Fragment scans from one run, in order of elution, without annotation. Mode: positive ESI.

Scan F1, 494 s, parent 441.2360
dominant [> 25 %]: [181.0842, 441.2357]

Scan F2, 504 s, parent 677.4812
dominant [> 25 %]: [677.4828]
intermediate [5–25 %]: [351.2290, 353.2610, 373.2116]
minor [≤ 5 %]: [313.2048, 331.2137, 350.2603, 367.1967]

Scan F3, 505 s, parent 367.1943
dominant [> 25 %]: [367.1947]
intermediate [5–25 %]: [105.0021, 209.0479, 249.0812, 259.1063, 331.2155]
minor [≤ 5 %]: [191.0401, 197.0488, 211.0618, 227.0581]

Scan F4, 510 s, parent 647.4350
dominant [> 25 %]: [343.1948, 344.1982, 361.2056]
intermediate [5–25 %]: [362.2089]
minor [≤ 5 %]: [345.2005]

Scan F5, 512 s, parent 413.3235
dominant [> 25 %]: [413.3248]
intermediate [5–25 %]: [337.2049]
minor [≤ 5 %]: [319.1972]

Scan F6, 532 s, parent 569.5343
dominant [> 25 %]: [569.5331]
intermediate [5–25 %]: [317.2522, 551.5245]
minor [≤ 5 %]: [99.0618, 113.0792, 131.0882, 313.2926, 331.3035, 513.2934, 552.5232]

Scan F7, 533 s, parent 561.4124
dominant [> 25 %]: [561.4122]
intermediate [5–25 %]: [559.1291, 559.4084]
minor [≤ 5 %]: [124.0877, 281.1718, 337.2327, 503.3161, 543.4143, 545.4111, 559.2894]

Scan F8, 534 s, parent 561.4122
dominant [> 25 %]: [559.1297, 561.4111]
intermediate [5–25 %]: [184.8895, 337.2379, 559.4152]
minor [≤ 5 %]: [165.0936, 281.1724, 339.2517, 543.4074]

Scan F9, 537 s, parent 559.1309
dominant [> 25 %]: [559.1312]
intermediate [5–25 %]: [82.9454]
minor [≤ 5 %]: [223.0680, 224.0587, 225.0602, 268.9956, 285.0078, 300.0576, 301.0584, 557.3884]

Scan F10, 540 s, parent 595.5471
dominant [> 25 %]: [595.5462]
intermediate [5–25 %]: [117.0375, 131.0879, 163.1447, 247.2455, 277.2161, 313.2931, 331.2998, 577.5378, 578.5440]

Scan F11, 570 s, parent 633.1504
dominant [> 25 %]: [633.1493]
intermediate [5–25 %]: [356.0696, 357.0669]
minor [≤ 5 %]: [223.0649, 225.0599, 285.0092, 299.0608, 300.0640, 355.0696, 361.0283]

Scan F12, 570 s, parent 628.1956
dominant [> 25 %]: [223.0636, 285.0104, 299.0622, 355.0696, 356.0695]
intermediate [5–25 %]: [225.0429, 281.0497, 357.0686, 359.0304, 371.1006]

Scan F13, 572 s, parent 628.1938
dominant [> 25 %]: [223.0626, 285.0091, 299.0608, 355.0709, 356.0710, 359.0274]
intermediate [5–25 %]: [225.0453, 267.0002, 281.0504, 357.0681]

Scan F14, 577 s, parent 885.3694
dominant [> 25 %]: [119.0855, 689.2445, 767.2893, 807.3191, 885.3666]
intermediate [5–25 %]: [649.2130, 650.2130, 690.2508, 768.2926, 808.3220]

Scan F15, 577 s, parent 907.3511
dominant [> 25 %]: [907.3523]
minor [≤ 5 %]: [119.0871, 739.3793, 887.3748]

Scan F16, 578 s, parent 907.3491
dominant [> 25 %]: [907.3498]

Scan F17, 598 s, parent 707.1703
dominant [> 25 %]: [707.1682]
intermediate [5–25 %]: [355.0704, 357.0765, 429.0953]
minor [≤ 5 %]: [223.0644, 301.0548, 356.0707, 359.0262, 361.0255, 362.0247]

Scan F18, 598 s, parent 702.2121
dominant [> 25 %]: [223.0635, 285.0098, 299.0583, 355.0709, 356.0701, 359.0291, 429.0877]
intermediate [5–25 %]: [281.0487, 357.0700, 371.1001]

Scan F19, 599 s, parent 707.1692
dominant [> 25 %]: [707.1701]
intermediate [5–25 %]: [355.0706, 356.0750, 357.0686]
minor [≤ 5 %]: [223.0642, 299.0633, 301.0625, 358.0714, 361.0287, 431.0909]

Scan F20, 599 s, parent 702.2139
dominant [> 25 %]: [223.0644, 299.0620, 355.0702, 356.0708, 359.0281, 371.0994]
intermediate [5–25 %]: [281.0535, 285.0079, 357.0683, 429.0891]

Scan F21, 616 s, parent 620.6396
dominant [> 25 %]: [477.9883, 540.0063, 558.0165]
intermediate [5–25 %]: [331.9536, 393.9703, 413.9772, 415.9725, 455.9868, 475.9949, 541.0076]

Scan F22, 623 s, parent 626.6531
dominant [> 25 %]: [623.0345, 624.0341]
intermediate [5–25 %]: [190.8994, 355.0721, 477.0056, 477.9871, 540.0118, 541.0142, 542.0124, 625.0296]

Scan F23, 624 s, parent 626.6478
dominant [> 25 %]: [623.0304, 624.0332]
intermediate [5–25 %]: [284.8123, 355.0674, 478.9923, 541.0065, 542.0142, 622.0305, 625.0385]
minor [≤ 5 %]: [331.9565]

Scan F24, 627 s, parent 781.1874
dominant [> 25 %]: [781.1878]
intermediate [5–25 %]: [223.0633, 299.0598, 355.0717, 356.0723, 357.0685, 358.0675, 373.0978, 431.0890]
minor [≤ 5 %]: [359.0294]

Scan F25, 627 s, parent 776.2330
dominant [> 25 %]: [223.0646, 299.0620, 355.0696, 356.0684, 359.0265, 371.1009]
intermediate [5–25 %]: [281.0514, 300.0635, 357.0674, 429.0893]

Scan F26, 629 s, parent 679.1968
dominant [> 25 %]: [142.9385]
intermediate [5–25 %]: [164.9245, 264.8431, 511.2830]

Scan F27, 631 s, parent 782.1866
dominant [> 25 %]: [782.1886]
intermediate [5–25 %]: [103.8501, 164.9192, 264.8430, 284.8139, 299.0597, 355.0657, 356.0714, 357.0682, 358.0729]

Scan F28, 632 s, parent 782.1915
dominant [> 25 %]: [782.1881]
intermediate [5–25 %]: [73.0458, 123.0424, 164.9225, 181.9506, 237.1066, 284.8143, 300.0624, 301.0595, 356.0763]

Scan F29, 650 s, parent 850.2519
dominant [> 25 %]: [299.0617, 355.0697, 356.0707, 359.0266, 371.1023, 429.0879]
intermediate [5–25 %]: [223.0641, 281.0486, 285.0060, 373.0914]

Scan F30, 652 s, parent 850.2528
dominant [> 25 %]: [299.0620, 355.0708, 356.0695, 359.0281, 371.1013, 429.0887]
intermediate [5–25 %]: [223.0625, 357.0691, 372.1006, 445.1219]

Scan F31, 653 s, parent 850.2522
dominant [> 25 %]: [299.0623, 355.0706, 356.0712, 359.0287, 371.1009]
intermediate [5–25 %]: [223.0636, 285.0098, 357.0690, 372.1027, 429.0872]

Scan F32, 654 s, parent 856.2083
dominant [> 25 %]: [355.0712, 356.0719, 357.0687, 358.0728, 361.0275, 373.1010, 856.2087]
intermediate [5–25 %]: [300.0659, 301.0534, 431.0878]

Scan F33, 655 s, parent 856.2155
dominant [> 25 %]: [355.0689, 356.0688, 357.0693, 856.2095]
intermediate [5–25 %]: [223.0620, 299.0625, 300.0642, 301.0612, 359.0298, 361.0280]

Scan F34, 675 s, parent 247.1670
dominant [> 25 %]: [124.0876, 165.1118]
intermediate [5–25 %]: [107.0582, 125.0890, 135.9683, 148.0850]

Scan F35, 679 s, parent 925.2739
dominant [> 25 %]: [299.0609, 355.0705, 356.0699, 359.0298, 371.1017, 429.0888]
intermediate [5–25 %]: [223.0640, 357.0690, 372.1009, 445.1190]

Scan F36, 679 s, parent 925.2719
dominant [> 25 %]: [299.0630, 355.0708, 356.0708, 357.0695, 359.0286, 371.1029, 429.0911]
intermediate [5–25 %]: [223.0641, 285.0104, 372.1024]

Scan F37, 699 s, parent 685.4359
dominant [> 25 %]: [685.4365]

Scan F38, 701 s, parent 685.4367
dominant [> 25 %]: [685.4364]

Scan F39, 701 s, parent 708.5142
dominant [> 25 %]: [495.2664, 551.3314, 552.3313, 607.3910, 608.3932, 663.4542, 664.4539]
intermediate [5–25 %]: [439.2023, 496.2673, 665.4638]

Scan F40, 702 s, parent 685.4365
dominant [> 25 %]: [685.4368]
minor [≤ 5 %]: [685.2753]

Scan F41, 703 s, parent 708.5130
dominant [> 25 %]: [495.2662, 551.3289, 552.3312, 607.3929, 608.3945, 663.4537, 664.4602]
intermediate [5–25 %]: [439.2025, 496.2679, 553.3370]

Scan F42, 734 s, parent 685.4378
dominant [> 25 %]: [685.4351]
intermediate [5–25 %]: [216.9220, 226.9529, 683.4290]

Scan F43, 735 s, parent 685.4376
dominant [> 25 %]: [685.4337]
intermediate [5–25 %]: [156.9876, 226.9508, 683.6314]
minor [≤ 5 %]: [90.9819, 147.0039, 197.0764, 205.0484, 216.9208, 237.1135]

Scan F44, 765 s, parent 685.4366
dominant [> 25 %]: [685.4368]
intermediate [5–25 %]: [132.9878, 158.9629, 175.0282, 181.0856, 197.0762, 216.9203, 226.9517, 683.4288, 683.6388]

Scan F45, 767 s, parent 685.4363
dominant [> 25 %]: [685.4368]
intermediate [5–25 %]: [90.9774, 158.9659, 217.0835, 226.9508, 237.1131]
minor [≤ 5 %]: [175.0361, 394.9173, 550.9687, 683.5691]

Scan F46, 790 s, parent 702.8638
dominant [> 25 %]: [226.9520]
intermediate [5–25 %]: [90.9772, 158.9640, 227.9529, 362.9228]

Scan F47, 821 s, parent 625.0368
dominant [> 25 %]: [622.0291]
intermediate [5–25 %]: [540.0064, 623.0319]
minor [≤ 5 %]: [477.9893]

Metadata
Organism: Homo sapiens
Mass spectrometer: maXis
Study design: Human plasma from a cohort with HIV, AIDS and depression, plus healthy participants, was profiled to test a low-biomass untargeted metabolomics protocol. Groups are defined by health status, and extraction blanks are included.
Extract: ethanol-water (9:1)
Material: blood plasma
Clinical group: HIV infection
Method: C18 reverse phase, positive ESI, Bruker maXis Impact HD
Study: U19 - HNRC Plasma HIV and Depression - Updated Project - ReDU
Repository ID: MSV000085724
